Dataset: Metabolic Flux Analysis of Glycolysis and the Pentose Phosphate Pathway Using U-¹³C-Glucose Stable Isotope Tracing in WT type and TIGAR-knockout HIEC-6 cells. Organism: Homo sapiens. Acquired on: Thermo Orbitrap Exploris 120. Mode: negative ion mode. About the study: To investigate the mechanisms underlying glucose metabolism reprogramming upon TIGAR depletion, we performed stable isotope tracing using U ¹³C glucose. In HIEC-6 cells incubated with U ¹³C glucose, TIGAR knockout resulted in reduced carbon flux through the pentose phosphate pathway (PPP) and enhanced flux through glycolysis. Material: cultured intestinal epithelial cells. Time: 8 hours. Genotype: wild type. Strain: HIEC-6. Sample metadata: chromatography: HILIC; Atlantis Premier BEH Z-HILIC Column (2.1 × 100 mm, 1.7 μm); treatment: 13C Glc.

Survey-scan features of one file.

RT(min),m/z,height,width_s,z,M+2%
6.28,194.9008,4.1e5,2,-,-
6.28,682.8651,3.3e5,8,-,-
6.28,609.9609,3.0e5,6,1,19
6.28,592.9959,2.9e5,4,1,-
6.28,605.9128,2.2e5,3,-,-
6.28,816.4047,2.2e5,3,2,-
6.28,827.8918,1.9e5,3,2,-
6.28,549.9397,1.9e5,5,1,-
6.28,647.9157,1.8e5,5,-,-
6.28,201.0255,1.2e6,7,1,15
6.28,527.9704,1.1e6,5,-,-
6.28,178.8843,9.6e5,4,-,-
6.28,481.9419,5.4e5,5,-,-
6.28,527.9579,5.3e5,4,1,-
6.28,256.8616,3.9e5,5,-,-
6.28,198.8932,2.5e5,4,-,-
6.28,263.9764,2.2e5,4,-,-
6.28,431.0390,1.8e5,4,-,-
6.29,192.9114,8.5e5,2,-,-
6.29,176.8952,7.0e5,2,-,-
6.29,410.9139,3.6e5,4,-,-
6.29,481.0003,8.3e5,14,-,-
6.29,481.9977,7.9e5,5,1,9
6.29,482.9951,3.9e5,11,1,22
6.29,447.0626,3.7e5,4,1,15
6.29,525.0059,2.5e5,3,1,-
6.29,643.9113,1.8e5,5,-,-
6.30,437.9916,1.2e6,2,1,10
6.31,176.8953,6.9e5,1,-,-
6.31,346.9824,3.3e5,2,-,-
6.31,247.0572,2.4e5,2,-,-
6.31,357.9806,1.9e5,2,-,-
6.31,229.0466,4.1e5,3,-,-
6.31,360.0483,1.7e5,2,-,-
6.32,96.9696,9.3e5,2,-,-
6.32,114.9341,4.2e5,4,-,-
6.32,386.0334,8.1e5,2,1,13
6.32,99.9257,3.7e5,4,-,-
6.32,219.8523,1.8e5,11,-,-
6.33,135.8948,5.4e5,5,-,-
6.33,194.9011,2.5e5,2,-,-
6.33,96.9696,9.1e5,2,-,-
6.34,194.9096,3.4e5,2,-,-
6.35,117.9287,1.2e6,5,-,-
6.35,78.9590,1.1e6,11,-,-
6.36,136.8917,1.8e6,3,-,-
6.36,96.9696,8.5e5,4,-,-
6.36,141.0169,7.7e5,4,-,-
6.36,176.8953,7.7e5,4,-,-
6.36,168.9894,8.0e5,18,-,-
6.36,201.0255,7.5e5,1,-,-
6.37,402.0110,2.3e5,4,-,-
6.37,261.0728,2.3e5,2,-,-
6.38,158.9391,1.0e6,2,-,-
6.38,388.9930,1.0e6,2,1,-
6.38,141.0169,6.9e5,1,-,-
6.38,403.0086,6.1e5,2,1,-
6.38,135.8948,5.8e5,2,-,-
6.38,271.0572,5.6e5,2,1,-
6.38,316.8901,4.8e5,6,1,11
6.38,194.9011,2.7e5,2,-,-
6.38,256.9070,2.2e5,3,-,-
6.38,216.8607,1.8e5,9,-,-
6.38,216.8482,1.8e5,6,-,-
6.38,275.0886,1.7e5,3,-,-
6.38,376.0432,1.7e6,3,1,9
6.38,409.9810,1.2e6,3,-,-
6.38,197.8950,4.6e5,3,-,-
6.38,731.1120,4.3e5,2,1,25
6.38,709.1298,4.1e5,2,1,25
6.38,358.0747,3.8e5,2,-,-
6.38,336.0508,3.1e5,3,1,15
6.38,132.9002,3.0e5,5,-,-
6.38,317.7792,2.9e5,10,-,-
6.38,453.9865,2.2e5,2,-,-
6.38,376.8568,1.9e5,4,-,-
6.38,285.0728,1.8e5,2,-,-
6.38,340.9264,1.8e5,4,-,-
6.38,199.8510,1.1e6,12,-,-
6.38,316.7791,7.9e5,10,-,-
6.38,411.9760,4.7e5,3,-,-
6.38,431.9629,2.7e5,3,-,-
6.38,753.0940,2.3e5,2,1,25
6.38,392.0171,1.9e5,3,-,-
6.38,475.9686,1.8e5,3,1,-
6.39,410.9783,6.5e5,3,1,-
6.39,398.0251,4.5e5,3,1,14
6.39,200.8512,2.7e5,12,-,-
6.40,610.0900,3.3e5,2,1,-
6.41,117.9287,1.5e6,4,-,-
6.41,136.8917,1.8e6,5,-,-
6.41,135.8948,7.0e5,1,-,-
6.42,270.8887,1.8e5,17,-,-
6.42,99.9257,3.6e5,15,-,-
6.43,141.0169,1.1e6,4,-,-
6.43,742.0684,4.7e5,4,1,-
6.43,625.1604,3.9e5,3,1,16
6.43,620.0202,2.2e5,3,1,-
6.43,681.0800,1.9e5,3,-,-
6.44,176.8955,9.6e5,2,-,-
6.44,96.9696,7.1e5,4,-,-
6.44,132.9002,3.2e5,3,-,-
6.45,194.9003,1.8e5,4,-,-
6.46,176.8953,9.3e5,2,-,-
6.46,194.9117,1.7e5,18,-,-
6.48,136.8917,1.7e6,1,-,-
6.48,141.0169,1.2e6,1,-,-
6.48,114.9341,6.7e5,11,-,-
6.48,191.9839,4.4e5,17,-,-
6.49,135.8948,6.6e5,4,-,-
6.49,96.9696,6.0e5,5,-,-
6.49,141.0169,1.2e6,4,-,-
6.49,196.9042,3.4e5,2,-,-
6.49,134.0472,2.9e5,3,-,-
6.51,117.9287,1.6e6,10,-,-
6.51,192.9114,1.3e6,15,-,-
6.51,176.8953,9.3e5,4,-,-
6.51,213.9083,1.9e5,11,-,-
6.51,194.9003,1.9e5,6,-,-
6.53,135.8948,5.7e5,9,1,-
6.54,136.8917,1.8e6,6,-,-
6.54,132.9002,3.0e5,4,-,-
6.54,191.9839,4.2e5,17,-,-
6.54,194.9004,1.8e5,4,-,-
6.55,235.9789,1.7e5,14,-,-
6.55,192.9114,1.1e6,2,-,-
6.56,158.9391,8.5e5,6,-,-
6.56,175.0248,2.8e5,3,-,-
6.56,157.0142,2.4e5,3,-,-
6.56,196.8949,7.1e5,2,-,-
6.56,137.8919,2.0e5,10,-,-
6.57,158.9391,1.1e6,1,-,-
6.58,191.0197,1.4e6,1,-,-
6.58,136.8920,1.0e6,2,-,-
6.58,168.9894,8.1e5,25,-,-
6.58,192.9114,8.1e5,3,-,-
6.58,689.0463,5.2e5,7,-,-
6.58,193.0263,1.7e5,1,-,-
6.59,690.0447,5.2e5,6,-,-
6.59,133.0143,2.9e5,7,-,-
6.59,668.5643,2.8e5,4,-,-
6.59,128.0353,5.8e5,2,1,-
6.59,134.0472,2.7e5,18,-,-
6.59,679.0543,2.2e5,5,-,-
6.60,655.1090,4.0e5,5,-,-
6.60,334.0318,3.4e5,4,-,-
6.60,554.1233,2.5e5,3,1,-
6.60,671.0571,2.2e5,4,1,-
6.60,333.0286,1.5e6,4,2,-
6.60,306.0720,1.1e6,4,2,-
6.60,362.9940,8.3e5,4,1,11
6.60,78.9590,8.2e5,5,-,-
6.60,334.0264,6.6e5,4,2,-
6.60,274.8723,5.7e5,5,-,-
6.60,691.0425,3.3e5,6,1,-
6.60,363.9915,2.7e5,4,-,-
6.60,74.1187,2.1e5,4,-,-
6.60,650.0945,2.1e5,2,2,-
6.60,649.1014,2.1e5,4,-,-
6.60,173.0091,1.8e5,3,-,-
6.60,74.2296,1.7e5,4,-,-
6.61,272.0889,1.4e6,4,1,10
6.61,306.0767,6.7e5,4,1,-
6.61,306.0669,5.9e5,4,2,-
6.61,197.8950,3.4e5,5,-,-
6.61,603.9712,2.1e5,5,1,-
6.61,194.9010,2.0e5,6,-,-
6.61,631.0589,1.8e5,4,-,-
6.61,302.0519,1.8e5,4,-,-
6.61,158.9391,1.6e6,4,1,-
6.61,361.9962,6.4e5,5,-,-
6.61,402.9949,5.6e5,5,1,-
6.61,483.9649,3.7e5,4,1,-
6.61,201.0710,3.4e5,6,-,-
6.61,564.9519,3.3e5,5,1,-
6.61,504.9432,3.1e5,6,1,-
6.61,615.1460,2.8e5,4,-,-
6.61,254.0783,2.6e5,4,-,-
6.61,412.0667,2.5e5,3,-,-
6.61,651.0947,1.8e5,4,2,-
6.61,143.0462,1.7e5,4,-,-
6.62,111.0088,8.6e5,4,1,8
6.62,338.0487,5.6e5,4,1,11
6.62,380.9627,3.7e5,4,-,-
6.62,114.9493,2.8e5,6,-,-
6.62,427.8514,2.2e5,6,-,-
6.62,269.4357,3.0e5,6,-,-
6.62,487.9781,2.7e5,4,-,-
6.62,459.9123,2.3e5,5,-,-
6.62,667.5641,2.3e5,5,-,-
6.62,296.0635,2.0e5,4,-,-
6.62,679.5548,1.8e5,5,-,-
6.62,604.4710,1.7e5,4,2,-
6.62,78.9590,8.6e5,5,-,-
6.62,178.8843,3.4e5,4,-,-
6.62,159.9393,2.0e5,8,-,-
6.63,281.0375,8.4e5,5,-,-
6.63,111.0200,3.3e5,8,-,-
6.63,599.8999,2.6e5,6,1,-
6.63,603.4719,2.0e5,5,-,-
